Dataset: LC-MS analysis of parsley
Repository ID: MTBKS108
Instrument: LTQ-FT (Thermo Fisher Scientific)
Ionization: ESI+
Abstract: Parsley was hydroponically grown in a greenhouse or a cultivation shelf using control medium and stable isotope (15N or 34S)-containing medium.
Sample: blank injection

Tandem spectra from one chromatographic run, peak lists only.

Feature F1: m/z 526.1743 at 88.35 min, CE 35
mz                  Relative intensity
---------------------------------------
509.236             30
508.479             100
507.397             96
490.322             18
467.304             76
465.315             23
451.298             17
436.661             24
425.408             18
423.451             32
407.448             28
385.119             17
379.286             21
353.287             19
352.303             23
339.322             22
337.282             27
333.374             18
304.343             21
295.157             17
209.130             17
206.081             30

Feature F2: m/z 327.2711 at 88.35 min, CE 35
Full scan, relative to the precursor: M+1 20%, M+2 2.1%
mz                  Relative intensity
---------------------------------------
311.201             3
310.239             100
297.087             5
292.240             4
250.282             6
228.143             4
227.178             4
214.140             5

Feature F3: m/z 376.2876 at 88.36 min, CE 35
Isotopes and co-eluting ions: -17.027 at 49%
mz                  Relative intensity
---------------------------------------
359.236             13
358.391             100
344.977             31
340.970             78
333.156             24
332.384             20
321.168             18
320.300             24
319.190             33
302.056             19
291.245             12
264.043             23
259.274             13
247.980             14
213.072             13
211.022             30
195.020             20
182.021             18
169.146             21
165.983             18
133.001             16
111.028             18

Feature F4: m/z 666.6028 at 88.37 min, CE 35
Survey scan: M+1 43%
mz                  Relative intensity
---------------------------------------
649.670             9
648.658             100
635.326             8
631.426             10
623.312             27
620.423             23
609.728             9
606.393             15
604.648             9
588.342             9
578.476             14
547.482             9
540.422             15
537.197             8
535.741             9
484.320             8
469.243             15
447.282             8
441.468             9
436.462             8
417.210             8
208.018             10

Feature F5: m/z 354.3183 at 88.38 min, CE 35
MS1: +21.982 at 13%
mz                  Relative intensity
---------------------------------------
336.282             56
331.060             37
313.220             100
295.211             7

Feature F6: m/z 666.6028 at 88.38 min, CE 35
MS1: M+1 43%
mz                  Relative intensity
---------------------------------------
650.111             72
649.221             100
636.165             24
625.724             40
607.408             77
593.125             61
583.489             32
579.029             51
568.937             30
567.396             36
565.465             39
549.343             29
535.435             36
519.402             28
475.342             27
459.414             27
437.522             23
435.370             23
423.406             42
383.343             28
365.041             27
334.986             23

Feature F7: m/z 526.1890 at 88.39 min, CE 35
mz                  Relative intensity
---------------------------------------
509.416             45
508.488             100
507.148             27
489.656             21
480.339             34
477.236             73
466.400             75
465.235             32
452.365             35
439.127             23
393.221             37
385.716             36
360.335             31
353.995             30
351.092             33
336.139             23
327.190             24
324.331             30
323.265             27
311.756             27
279.236             41
183.165             23

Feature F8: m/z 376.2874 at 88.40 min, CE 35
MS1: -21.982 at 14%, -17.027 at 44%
mz                  Relative intensity
---------------------------------------
374.422             7
359.654             16
358.999             52
358.234             100
348.188             24
345.031             11
341.195             9
332.302             25
327.089             28
318.185             10
288.349             10
277.017             8
271.305             8
226.101             9
211.098             10
209.000             21
206.793             7
198.923             9
192.917             8
172.959             12
163.188             8
123.080             10

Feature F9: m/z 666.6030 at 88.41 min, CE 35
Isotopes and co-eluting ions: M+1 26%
mz                  Relative intensity
---------------------------------------
649.614             30
648.291             100
632.419             15
631.566             21
630.619             40
622.619             12
607.457             18
606.445             49
604.362             12
592.192             14
568.372             14
548.983             14
537.627             13
534.422             24
505.998             22
478.285             13
419.099             13
379.433             12
347.162             12
330.261             12
309.857             23
253.021             21

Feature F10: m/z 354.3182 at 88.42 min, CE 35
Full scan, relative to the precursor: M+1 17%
mz                  Relative intensity
---------------------------------------
336.311             57
330.960             45
313.230             100
295.193             8

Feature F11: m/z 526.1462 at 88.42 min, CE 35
mz                  Relative intensity
---------------------------------------
509.467             14
508.276             100
507.335             40
495.436             13
469.547             11
467.750             14
464.992             31
452.299             16
451.349             21
437.277             15
433.758             10
411.237             20
379.242             20
369.293             19
351.398             27
337.226             23
309.281             10
293.235             10
281.311             11
279.242             15
235.209             14
177.036             12

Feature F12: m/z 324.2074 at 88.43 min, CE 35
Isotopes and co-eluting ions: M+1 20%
mz                  Relative intensity
---------------------------------------
268.111             100
